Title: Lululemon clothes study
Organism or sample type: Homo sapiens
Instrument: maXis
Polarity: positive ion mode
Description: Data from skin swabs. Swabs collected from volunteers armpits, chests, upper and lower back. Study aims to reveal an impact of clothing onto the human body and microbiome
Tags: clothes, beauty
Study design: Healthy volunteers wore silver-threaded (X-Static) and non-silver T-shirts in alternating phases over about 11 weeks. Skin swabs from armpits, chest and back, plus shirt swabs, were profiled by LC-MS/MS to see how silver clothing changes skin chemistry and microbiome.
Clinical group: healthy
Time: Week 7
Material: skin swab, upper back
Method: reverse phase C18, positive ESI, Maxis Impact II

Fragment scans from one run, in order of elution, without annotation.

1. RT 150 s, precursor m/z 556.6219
strong (>30%): 556.628
medium (5-30%): 150.063 211.134 225.129 286.185 370.209 448.183 538.227 549.531 553.760

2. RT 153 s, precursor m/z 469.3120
strong (>30%): 469.313
medium (5-30%): 129.087 170.113 187.142 193.067 255.119 267.157 450.162 457.536 467.184

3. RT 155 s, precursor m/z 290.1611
strong (>30%): 113.059 246.169 288.185 290.158
medium (5-30%): 118.096 123.116 131.049 214.075 268.063 271.165

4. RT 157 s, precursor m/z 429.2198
strong (>30%): 181.078 184.075 226.103 227.108 246.037 251.098 271.110 322.147 413.213
medium (5-30%): 202.120

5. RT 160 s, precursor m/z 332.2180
strong (>30%): 173.127 201.121 332.216
medium (5-30%): 141.049 161.095 163.075 201.164 202.131 203.137 230.147

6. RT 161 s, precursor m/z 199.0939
strong (>30%): 199.093
medium (5-30%): 109.099 130.061 139.072 160.209 180.051 180.993 182.117 195.059
weak (<5%): 180.083

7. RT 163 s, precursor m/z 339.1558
strong (>30%): 111.082 216.987 269.007 320.109 321.147 322.126 337.103 337.157 337.226 339.155

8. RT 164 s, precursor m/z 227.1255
strong (>30%): 227.127
medium (5-30%): 99.072 109.099 123.079 123.121 130.046 139.110 151.109 167.121 208.126

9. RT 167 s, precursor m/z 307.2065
strong (>30%): 102.092 118.860 172.072 181.049 189.112 193.140 202.114 203.107 249.143 257.086

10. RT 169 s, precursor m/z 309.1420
strong (>30%): 309.143
medium (5-30%): 130.064 139.046 167.067 176.959 235.110 241.080 245.083 269.163 290.093

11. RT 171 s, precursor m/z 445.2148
strong (>30%): 445.214
medium (5-30%): 133.090 139.044 204.101 286.131 367.929 376.918 383.200 384.226 397.160

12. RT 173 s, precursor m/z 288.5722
strong (>30%): 181.048 264.056
medium (5-30%): 125.120 150.068 170.056 182.007 201.002 213.036 236.995 270.062

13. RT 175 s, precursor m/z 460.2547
strong (>30%): 460.253
medium (5-30%): 102.091 102.113 159.200 184.172 201.006 201.133 271.022 388.916 417.719

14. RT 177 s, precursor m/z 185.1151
strong (>30%): 185.114
medium (5-30%): 102.974 107.085 123.120 131.972 156.994 160.078 162.007 166.989 167.113

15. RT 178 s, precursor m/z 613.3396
strong (>30%): 613.336
medium (5-30%): 150.053 267.157 307.171 369.217 398.200 480.653 497.245 575.063 603.775

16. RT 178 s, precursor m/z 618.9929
strong (>30%): 163.113 203.064 225.142 244.123 352.164 356.164 525.303 613.661 616.832 618.993

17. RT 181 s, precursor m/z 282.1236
strong (>30%): 126.097 148.077 189.112 224.091 227.128 228.133 245.138 246.139 263.076 282.127

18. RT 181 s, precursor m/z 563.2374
strong (>30%): 301.095 319.107 563.237
medium (5-30%): 182.082 227.062 245.071 248.188 257.153 285.132 455.503

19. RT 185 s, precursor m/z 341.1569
strong (>30%): 341.157
medium (5-30%): 133.084 155.098 163.075 209.116 227.060 229.060 265.179 283.097 319.094

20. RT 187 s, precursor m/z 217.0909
strong (>30%): 97.099 107.085 122.064 156.077 171.091 173.173 194.051 198.925 208.084 209.055

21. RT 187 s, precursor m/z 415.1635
strong (>30%): 227.059 245.073 263.078 415.164
medium (5-30%): 109.103 181.099 205.094 209.048 247.066 264.083

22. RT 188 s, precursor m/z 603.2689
strong (>30%): 164.086 224.087 227.063 245.065 246.076 252.068 415.167 416.164 524.638 600.323

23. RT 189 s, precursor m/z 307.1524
strong (>30%): 307.152
medium (5-30%): 95.087 120.081 170.092 182.053 189.970 209.053 245.055 269.140 305.129

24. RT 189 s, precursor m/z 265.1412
strong (>30%): 265.141
medium (5-30%): 107.085 173.097 183.102 203.067 209.125 241.012 247.110 249.141 263.075

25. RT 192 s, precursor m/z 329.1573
strong (>30%): 329.157
medium (5-30%): 161.029 213.088 215.099 225.042 228.103 262.162 270.173 282.186 314.791

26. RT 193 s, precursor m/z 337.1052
strong (>30%): 153.054 166.089 181.046 202.111 205.128 223.115 230.897 266.084 283.171 318.185

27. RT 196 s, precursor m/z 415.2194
strong (>30%): 233.079
medium (5-30%): 89.057 99.044 173.058 179.080 183.156 234.083 286.262 345.111 353.148

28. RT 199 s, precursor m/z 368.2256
strong (>30%): 113.060 181.045 358.720
medium (5-30%): 123.076 163.111 333.873 348.233 351.201 359.841 366.205

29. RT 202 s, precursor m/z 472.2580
strong (>30%): 147.051 179.130 261.089 379.121 434.126 450.459 461.263 472.261
medium (5-30%): 218.080 281.157

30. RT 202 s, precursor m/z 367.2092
strong (>30%): 349.211 365.195 367.210
medium (5-30%): 125.104 175.112 245.160 259.085 284.100 318.032 365.141

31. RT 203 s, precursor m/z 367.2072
strong (>30%): 101.060 124.084 156.092 167.110 187.107 245.146 252.125 254.001 255.065 365.193

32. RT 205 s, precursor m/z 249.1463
strong (>30%): 249.143
medium (5-30%): 149.011 169.093 179.109 194.987 208.083 208.112 219.063 223.060 226.920

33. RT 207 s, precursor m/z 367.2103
strong (>30%): 254.143 277.091 296.199 315.268 367.208
medium (5-30%): 227.130 239.118 251.114 293.133 365.077

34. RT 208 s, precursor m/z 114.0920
strong (>30%): 114.092
medium (5-30%): 113.055 114.321

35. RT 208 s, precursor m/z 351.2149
strong (>30%): 107.052 156.079 203.910 294.006 335.187 349.199 351.210
medium (5-30%): 109.068 294.135 332.251

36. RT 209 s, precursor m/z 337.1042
strong (>30%): 303.111 337.101
medium (5-30%): 167.066 167.108 171.098 197.067 236.958 279.123 279.150 300.050

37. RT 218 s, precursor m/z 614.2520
strong (>30%): 133.090 250.027 283.169 298.166 319.116 320.174 327.110 337.117 509.523 614.247

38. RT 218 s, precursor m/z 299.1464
strong (>30%): 299.145
medium (5-30%): 140.140 145.068 215.076 235.171 237.148 243.060 257.127 265.136 283.172

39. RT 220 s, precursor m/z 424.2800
strong (>30%): 424.280
medium (5-30%): 109.135 183.072 225.075 229.133 239.136 363.993 365.081 378.276 389.042

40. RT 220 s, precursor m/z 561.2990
strong (>30%): 561.302
medium (5-30%): 105.073 220.947 385.112 397.183 430.680 442.107 448.223 494.748 523.212

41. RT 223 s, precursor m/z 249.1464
strong (>30%): 249.144
medium (5-30%): 110.071 115.110 153.027 191.072 195.020 205.121 210.119 220.052 233.038

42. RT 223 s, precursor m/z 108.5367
strong (>30%): 88.026 97.516 98.511

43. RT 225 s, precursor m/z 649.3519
strong (>30%): 649.353
medium (5-30%): 102.053 120.084 349.186 350.187 491.293 515.587 518.028 549.905 550.312

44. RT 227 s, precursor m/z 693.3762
strong (>30%): 693.376
medium (5-30%): 101.064 175.044 179.066 239.145 347.192 393.203 408.205 485.941 561.294

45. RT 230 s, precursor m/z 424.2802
strong (>30%): 424.279
medium (5-30%): 155.068 156.076 157.074 183.070 293.992 351.130 378.270 382.720 422.229

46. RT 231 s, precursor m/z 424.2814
strong (>30%): 424.279
medium (5-30%): 187.104 225.108 227.119 245.128 295.158 344.970 378.268 379.267 422.183

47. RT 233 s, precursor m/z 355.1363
strong (>30%): 353.196 355.135
medium (5-30%): 124.044 134.048 221.131 259.117 267.037 300.084 308.113 321.108

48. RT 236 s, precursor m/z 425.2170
strong (>30%): 423.238 425.215
medium (5-30%): 111.055 159.117 218.144 229.139 241.136 267.076 281.127 397.699

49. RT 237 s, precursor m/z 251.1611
strong (>30%): 251.161
medium (5-30%): 121.063 155.113 165.091 177.092 205.158 214.090 215.035 234.152 249.077

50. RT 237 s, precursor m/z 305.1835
strong (>30%): 245.152
medium (5-30%): 155.074 176.113 245.073 246.154 251.269 263.078 276.128 287.119 305.182

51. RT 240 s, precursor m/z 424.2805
strong (>30%): 378.275 424.281
medium (5-30%): 156.078 264.233 268.872 281.160 363.247 373.150 407.228 422.704

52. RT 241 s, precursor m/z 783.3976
strong (>30%): 783.397
medium (5-30%): 138.059 224.067 365.103 401.175 489.315 549.168 622.352 623.344 781.350

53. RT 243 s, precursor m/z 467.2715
strong (>30%): 467.274
medium (5-30%): 121.038 128.057 149.094 155.086 251.140 272.161 279.127 449.271 465.248

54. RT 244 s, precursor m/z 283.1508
strong (>30%): 283.153
medium (5-30%): 168.044 202.168 211.047 217.072 262.133 263.098 268.089 268.168 276.174

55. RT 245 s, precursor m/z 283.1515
strong (>30%): 283.154
medium (5-30%): 149.052 154.157 170.992 236.128 240.117 242.080 265.140 268.158 274.100

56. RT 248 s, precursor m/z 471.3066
strong (>30%): 102.094 241.148 471.306
medium (5-30%): 153.098 209.047 253.988 270.262 332.208 451.165 469.248

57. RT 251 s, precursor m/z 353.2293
strong (>30%): 353.231
medium (5-30%): 150.134 202.114 209.124 247.179 264.148 296.082 314.077 318.132 351.214

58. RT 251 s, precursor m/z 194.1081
strong (>30%): 107.074 120.051 133.104 135.117 158.976 166.966 167.087 176.982

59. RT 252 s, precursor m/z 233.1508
strong (>30%): 214.121 233.150
medium (5-30%): 155.106 162.996 186.929 197.033 209.041 213.845 215.118 216.122

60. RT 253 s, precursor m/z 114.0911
strong (>30%): 114.091
medium (5-30%): 114.134
